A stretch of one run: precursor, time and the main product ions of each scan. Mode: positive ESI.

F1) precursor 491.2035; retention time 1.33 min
114.0373: 16
144.0657: 9
160.0430: 100
162.0767: 17
176.0714: 17
217.0652: 14
271.1293: 11
289.1401: 20
307.1502: 14
491.2021: 27

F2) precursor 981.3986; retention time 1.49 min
160.0435: 27
162.0764: 22
176.0713: 21
193.0979: 19
271.1287: 15
289.1400: 24
307.1506: 44
325.1611: 24
337.1404: 19
981.3951: 100

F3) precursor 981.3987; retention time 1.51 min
160.0434: 24
176.0715: 18
193.0977: 19
271.1301: 12
289.1404: 24
307.1511: 39
325.1608: 22
337.1395: 16
819.3404: 7
981.3947: 100

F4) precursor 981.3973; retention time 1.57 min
160.0431: 28
176.0712: 22
193.0977: 16
289.1409: 25
307.1505: 43
325.1611: 24
335.1063: 14
337.1395: 19
819.3438: 8
981.3940: 100

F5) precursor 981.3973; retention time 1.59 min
160.0429: 29
176.0708: 24
193.0974: 22
271.1284: 15
289.1399: 25
307.1504: 42
325.1613: 25
337.1397: 18
819.3448: 7
981.3940: 100

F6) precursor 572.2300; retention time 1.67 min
114.0379: 15
160.0431: 100
162.0767: 14
176.0712: 32
217.0643: 25
288.1082: 15
306.1181: 14
492.7095: 14
563.2242: 12
572.2277: 60

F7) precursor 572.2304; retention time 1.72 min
114.0375: 13
160.0432: 100
176.0711: 28
217.0649: 25
288.1087: 14
306.1189: 18
324.1288: 12
492.7117: 14
563.2236: 16
572.2278: 76

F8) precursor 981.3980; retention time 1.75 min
160.0430: 24
176.0706: 22
193.0976: 18
271.1293: 15
289.1402: 20
307.1507: 37
325.1617: 23
337.1406: 18
819.3444: 7
981.3946: 100

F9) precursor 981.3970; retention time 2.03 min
160.0430: 28
193.0975: 23
271.1290: 14
289.1406: 21
307.1503: 36
325.1609: 19
337.1396: 17
450.2065: 6
819.3414: 7
981.3953: 100

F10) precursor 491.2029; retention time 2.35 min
114.0375: 15
144.0657: 7
160.0430: 100
162.0762: 17
176.0713: 17
217.0646: 14
271.1288: 11
289.1400: 16
307.1507: 14
491.2007: 28

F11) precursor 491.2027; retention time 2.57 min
114.0378: 17
144.0663: 8
160.0430: 100
162.0767: 17
176.0711: 20
217.0643: 12
271.1294: 11
289.1402: 17
307.1501: 16
491.2015: 28

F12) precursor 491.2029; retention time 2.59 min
114.0378: 17
160.0430: 100
162.0768: 17
176.0710: 18
217.0650: 16
220.0435: 8
271.1300: 12
289.1403: 19
307.1510: 14
491.2014: 27

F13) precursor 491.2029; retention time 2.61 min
114.0378: 17
144.0655: 8
160.0430: 100
162.0768: 18
176.0710: 19
217.0647: 14
271.1295: 11
289.1398: 17
307.1509: 14
491.2012: 32

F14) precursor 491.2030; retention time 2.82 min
114.0375: 17
144.0660: 8
160.0428: 100
162.0765: 17
176.0708: 17
217.0644: 14
271.1293: 11
289.1396: 18
307.1499: 14
491.2008: 28

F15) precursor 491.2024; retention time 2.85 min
114.0376: 17
144.0661: 8
160.0430: 100
162.0763: 16
176.0710: 17
217.0647: 14
271.1297: 12
289.1406: 17
307.1508: 15
491.2018: 32

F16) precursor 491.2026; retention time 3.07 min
114.0377: 16
144.0659: 8
160.0429: 100
162.0765: 18
176.0711: 20
217.0645: 13
271.1294: 11
289.1400: 16
307.1505: 14
491.2018: 29

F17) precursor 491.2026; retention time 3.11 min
114.0374: 15
144.0664: 8
160.0429: 100
162.0764: 16
176.0711: 19
217.0645: 14
271.1295: 9
289.1395: 19
307.1499: 15
491.2016: 28

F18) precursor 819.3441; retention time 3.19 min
160.0428: 37
162.0763: 38
163.1079: 67
176.0712: 40
193.0974: 19
217.0646: 11
289.1400: 25
307.1499: 8
335.1062: 19
819.3417: 100

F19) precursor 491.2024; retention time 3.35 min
114.0372: 14
160.0430: 100
162.0764: 16
176.0710: 17
217.0645: 15
220.0426: 7
271.1295: 12
289.1400: 17
307.1509: 13
491.2010: 27

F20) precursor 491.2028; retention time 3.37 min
114.0373: 18
144.0657: 8
160.0428: 100
162.0765: 17
176.0706: 19
217.0646: 15
220.0430: 7
289.1394: 20
307.1501: 15
491.2006: 32

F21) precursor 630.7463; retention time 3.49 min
160.0431: 9
163.1080: 14
295.0942: 100
335.1077: 4
442.1479: 16

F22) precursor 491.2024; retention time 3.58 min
114.0374: 15
144.0656: 7
160.0428: 100
162.0761: 16
176.0712: 18
217.0650: 15
220.0426: 7
289.1398: 14
307.1497: 13
491.2011: 33

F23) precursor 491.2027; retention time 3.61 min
114.0377: 16
144.0660: 6
160.0428: 100
162.0766: 17
176.0710: 17
217.0643: 13
289.1398: 18
307.1499: 13
482.1967: 6
491.2014: 33

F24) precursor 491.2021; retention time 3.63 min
114.0373: 13
144.0664: 9
160.0429: 100
162.0762: 18
176.0712: 17
217.0642: 13
289.1392: 16
307.1506: 14
482.1974: 6
491.2017: 34

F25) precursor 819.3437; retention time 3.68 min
144.0650: 8
162.0762: 41
163.1080: 75
176.0709: 48
193.0978: 17
217.0646: 11
289.1389: 26
307.1498: 9
335.1058: 20
819.3416: 100

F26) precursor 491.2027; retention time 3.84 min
114.0373: 16
144.0656: 8
160.0428: 100
162.0761: 15
176.0711: 18
217.0645: 15
289.1397: 19
335.1062: 7
482.1951: 5
491.2003: 33

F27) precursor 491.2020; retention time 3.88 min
114.0376: 15
144.0651: 8
160.0425: 100
162.0763: 13
176.0705: 16
217.0642: 14
289.1395: 17
335.1056: 7
411.6836: 6
491.2005: 29

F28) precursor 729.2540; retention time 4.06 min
160.0432: 2
243.0884: 17
253.1315: 11
353.1178: 5
375.0999: 9
377.1456: 100

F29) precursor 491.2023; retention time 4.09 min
114.0373: 17
144.0660: 7
160.0429: 100
162.0759: 18
176.0707: 19
217.0650: 11
289.1393: 16
307.1524: 13
482.1974: 6
491.2029: 34

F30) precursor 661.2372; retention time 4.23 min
100.0401: 2
128.0533: 11
160.0430: 11
174.0588: 40
177.1028: 7
263.1215: 8
309.1268: 100
353.1167: 17

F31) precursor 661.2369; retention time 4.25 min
128.0529: 12
136.0758: 4
160.0430: 10
174.0587: 43
177.1028: 8
263.1212: 7
309.1269: 100
353.1169: 18

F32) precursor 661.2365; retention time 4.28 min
100.0396: 2
128.0529: 12
136.0756: 5
174.0585: 43
177.1024: 9
263.1217: 7
309.1270: 100
353.1166: 17

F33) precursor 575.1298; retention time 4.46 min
122.0271: 23
151.9833: 40
160.0431: 58
176.0706: 37
217.0643: 51
220.0430: 26
241.0312: 58
335.1065: 14
416.0945: 100
575.1281: 63

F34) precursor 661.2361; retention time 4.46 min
100.0395: 2
128.0528: 9
136.0762: 5
160.0429: 7
174.0584: 38
177.1022: 7
263.1216: 7
309.1268: 100
353.1168: 16

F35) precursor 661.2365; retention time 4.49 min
100.0395: 2
128.0530: 10
136.0759: 4
160.0429: 8
174.0585: 38
177.1030: 7
217.0643: 1
263.1216: 7
309.1268: 100
353.1165: 17

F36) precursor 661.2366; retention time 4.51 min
100.0401: 2
128.0533: 9
136.0760: 4
160.0430: 7
174.0587: 35
177.1026: 7
263.1221: 7
309.1270: 100
353.1164: 17

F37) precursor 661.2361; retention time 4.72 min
100.0395: 2
128.0532: 9
136.0762: 4
160.0432: 8
174.0587: 36
177.1029: 7
263.1216: 7
309.1273: 100
310.1305: 16
353.1172: 16

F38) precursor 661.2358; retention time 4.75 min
100.0394: 2
128.0529: 9
136.0757: 4
160.0429: 7
174.0584: 35
177.1025: 7
263.1214: 7
309.1268: 100
310.1299: 16
353.1166: 17

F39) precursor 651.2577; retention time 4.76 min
89.0595: 5
128.0533: 16
160.0428: 69
309.1269: 58
353.1164: 100

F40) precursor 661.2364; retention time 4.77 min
100.0396: 2
128.0530: 9
136.0760: 4
160.0429: 8
174.0586: 37
177.1027: 7
263.1216: 8
309.1268: 100
310.1300: 16
353.1168: 16

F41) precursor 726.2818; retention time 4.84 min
100.0398: 3
116.0713: 13
160.0429: 44
174.0583: 44
217.0646: 8
253.1316: 39
309.1264: 42
331.1100: 18
353.1162: 100
375.0983: 40

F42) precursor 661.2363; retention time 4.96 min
128.0530: 8
136.0760: 4
160.0428: 6
174.0586: 33
175.0614: 2
177.1024: 6
263.1216: 6
309.1270: 100
310.1300: 16
353.1167: 15

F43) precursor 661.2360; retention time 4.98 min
128.0528: 9
136.0757: 4
160.0426: 6
174.0584: 34
175.0615: 3
177.1023: 6
263.1214: 7
309.1267: 100
310.1298: 15
353.1167: 16

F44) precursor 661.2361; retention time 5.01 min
128.0530: 9
136.0761: 4
146.0631: 1
160.0429: 7
174.0586: 35
177.1025: 6
263.1214: 7
309.1268: 100
310.1300: 15
353.1166: 15

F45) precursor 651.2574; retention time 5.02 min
128.0529: 15
136.0758: 6
160.0430: 59
174.0584: 52
177.1029: 11
217.0638: 11
263.1216: 8
309.1271: 50
353.1164: 100
355.1166: 4

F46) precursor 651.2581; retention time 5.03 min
128.0531: 16
136.0755: 6
160.0429: 60
174.0585: 56
177.1029: 11
217.0642: 11
263.1212: 9
309.1267: 53
353.1167: 100
355.1140: 5

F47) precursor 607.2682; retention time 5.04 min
89.0601: 5
128.0530: 12
174.0583: 39
177.1040: 8
309.1272: 100

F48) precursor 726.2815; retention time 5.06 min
116.0706: 31
128.0529: 10
160.0426: 53
174.0584: 48
217.0644: 10
253.1309: 9
309.1264: 40
353.1164: 100
355.0639: 27
374.1706: 17

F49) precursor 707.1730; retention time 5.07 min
128.0530: 15
160.0430: 59
174.0586: 53
177.1024: 11
217.0646: 10
263.1215: 10
309.1271: 59
353.1167: 100
354.1196: 20
355.1163: 6

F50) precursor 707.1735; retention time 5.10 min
128.0528: 12
160.0429: 53
174.0585: 50
177.1025: 10
217.0645: 8
263.1211: 9
309.1268: 52
353.1165: 100
354.1195: 20
355.1152: 6

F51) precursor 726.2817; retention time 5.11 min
116.0709: 59
128.0536: 11
160.0429: 52
174.0584: 51
231.1128: 12
261.0224: 12
309.1269: 46
353.1168: 100
355.0638: 84
374.1713: 29

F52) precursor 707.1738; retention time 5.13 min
128.0531: 14
136.0760: 6
160.0427: 62
174.0585: 53
177.1029: 9
217.0644: 9
263.1219: 9
309.1268: 54
353.1168: 100
354.1196: 19

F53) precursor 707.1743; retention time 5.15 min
128.0528: 14
136.0758: 6
160.0426: 59
174.0584: 49
177.1024: 9
217.0641: 9
263.1212: 9
309.1268: 51
353.1158: 100
354.1195: 19

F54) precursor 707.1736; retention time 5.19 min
128.0529: 13
136.0760: 6
160.0430: 64
174.0584: 49
177.1027: 10
217.0643: 10
263.1214: 9
309.1266: 54
335.1060: 6
353.1165: 100

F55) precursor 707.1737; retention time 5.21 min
128.0530: 14
136.0760: 7
160.0430: 63
174.0583: 49
177.1022: 9
217.0644: 10
263.1219: 9
309.1266: 51
335.1068: 5
353.1163: 100

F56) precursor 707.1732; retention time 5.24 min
100.0396: 3
128.0528: 14
160.0428: 66
174.0584: 53
177.1025: 8
217.0642: 11
263.1217: 10
309.1265: 51
335.1055: 5
353.1164: 100

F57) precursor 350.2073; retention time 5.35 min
91.0543: 27
114.0377: 25
128.0529: 68
145.0496: 5
160.0430: 100
174.0587: 57
217.0646: 13
243.1471: 7
263.1220: 12
309.1271: 96

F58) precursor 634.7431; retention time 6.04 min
86.0600: 5
98.0602: 6
160.0433: 18
176.0917: 39
217.0646: 21
263.1469: 62
335.1048: 9
625.7373: 100
634.7429: 38

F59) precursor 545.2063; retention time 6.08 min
91.0549: 6
114.0374: 5
128.0533: 17
160.0429: 46
217.0645: 11
353.1160: 100
355.0639: 20

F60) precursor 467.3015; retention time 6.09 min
80.0544: 19
89.0598: 100
102.0678: 20
124.0805: 12
133.0862: 50
177.1118: 19
221.1386: 9
243.1523: 9
450.2738: 24
458.7869: 35

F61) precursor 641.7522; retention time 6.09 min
114.0369: 5
140.0724: 10
160.0427: 29
176.0920: 24
217.0642: 45
263.1462: 100
335.1075: 19
407.1874: 11
625.7369: 93
641.7505: 86

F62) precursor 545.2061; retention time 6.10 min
91.0549: 5
114.0374: 9
128.0529: 21
160.0426: 56
217.0651: 13
353.1161: 100
355.0638: 21

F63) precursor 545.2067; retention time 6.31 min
91.0547: 4
114.0381: 5
128.0530: 16
160.0431: 41
174.0588: 49
177.1027: 9
217.0649: 9
309.1279: 17
353.1164: 100

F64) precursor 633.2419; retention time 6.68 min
83.0603: 13
106.9988: 16
180.0155: 14
201.1028: 100
297.0940: 45
307.1106: 4
319.1446: 17
615.2301: 13
625.7361: 5

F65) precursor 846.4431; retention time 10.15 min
107.0861: 2
119.0856: 100
120.0891: 9
129.0548: 5
135.0805: 33
147.0656: 6
281.1384: 11
415.2108: 61
432.2372: 28
437.1924: 1

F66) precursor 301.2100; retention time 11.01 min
91.0543: 35
172.0763: 95
198.0917: 100

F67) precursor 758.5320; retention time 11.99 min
155.0103: 5
266.2849: 45
284.2950: 17
438.2979: 100

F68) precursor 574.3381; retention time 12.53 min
104.1077: 2
149.0238: 100
150.0274: 7
184.0740: 3
205.0865: 36
279.1598: 41
572.3715: 1

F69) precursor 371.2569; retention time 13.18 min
91.0554: 7
120.0819: 14
202.1228: 12
220.1336: 16
371.2559: 100

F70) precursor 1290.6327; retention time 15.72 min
637.3054: 100
654.3312: 23
972.4796: 7
974.9583: 6
1273.6023: 8
1290.6276: 35

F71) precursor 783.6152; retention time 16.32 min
86.0965: 4
124.9997: 4
184.0735: 100
362.1881: 24
418.2516: 15
474.3129: 23

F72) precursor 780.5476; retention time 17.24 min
85.0285: 12
129.0544: 11
146.9822: 30
184.0736: 100
191.1801: 9
209.1901: 13
227.2008: 14
293.1233: 12
471.4041: 20
780.5494: 30

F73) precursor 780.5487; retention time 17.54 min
71.0486: 2
86.0971: 6
111.0445: 3
146.9823: 10
184.0736: 100
209.1898: 6
227.2005: 7
245.2119: 4
471.4046: 10
780.5496: 11

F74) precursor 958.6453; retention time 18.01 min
215.1440: 8
223.0520: 10
271.2062: 17
279.1149: 22
335.1784: 18
453.1227: 10
509.1856: 39
565.2477: 12
621.3102: 100
958.6443: 8

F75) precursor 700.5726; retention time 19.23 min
119.0858: 5
184.0736: 73
264.2690: 100
682.5599: 25

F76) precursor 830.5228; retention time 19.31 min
119.0858: 92
129.0552: 6
146.9825: 6
184.0736: 100

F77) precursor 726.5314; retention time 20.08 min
119.0859: 100
135.0798: 5
681.4718: 11
726.5280: 33

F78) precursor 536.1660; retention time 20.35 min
73.0470: 39
147.0660: 55
149.0455: 37
221.0853: 16
281.0518: 100
299.0626: 68
326.9669: 14
503.1077: 27
519.1381: 17
536.1649: 16

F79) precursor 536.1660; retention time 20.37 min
73.0468: 37
147.0660: 58
149.0455: 40
221.0855: 15
281.0517: 100
299.0619: 69
326.9673: 14
503.1079: 24
519.1384: 17
536.1650: 15

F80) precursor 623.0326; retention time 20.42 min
331.9546: 35
393.9711: 57
413.9778: 40
415.9729: 31
439.2041: 61
455.9875: 42
475.9941: 43
495.2672: 68
540.0079: 100
607.3904: 80

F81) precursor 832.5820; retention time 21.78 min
184.0737: 100
341.3042: 5
649.5163: 14
832.5811: 68

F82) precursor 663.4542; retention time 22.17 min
147.1169: 2
327.0785: 4
383.1402: 23
439.2030: 70
495.2654: 100
551.3278: 14
607.3897: 16
663.4510: 65

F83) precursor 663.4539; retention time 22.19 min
147.1178: 2
327.0792: 4
363.1721: 3
383.1414: 22
439.2037: 71
495.2663: 100
551.3290: 13
607.3916: 16
663.4526: 68

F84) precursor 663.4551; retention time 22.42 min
327.0789: 4
383.1402: 24
439.2023: 73
495.2654: 100
551.3277: 13
607.3886: 20
663.4509: 88

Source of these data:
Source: Mus musculus
Instrument: impact II
Preparation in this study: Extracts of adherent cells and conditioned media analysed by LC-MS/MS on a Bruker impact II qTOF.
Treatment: exposed to B. thailandensis
Strain: RAW264.7
Dose: MOI 20
Time: 24 h post exposure
Material: conditioned medium
Dataset: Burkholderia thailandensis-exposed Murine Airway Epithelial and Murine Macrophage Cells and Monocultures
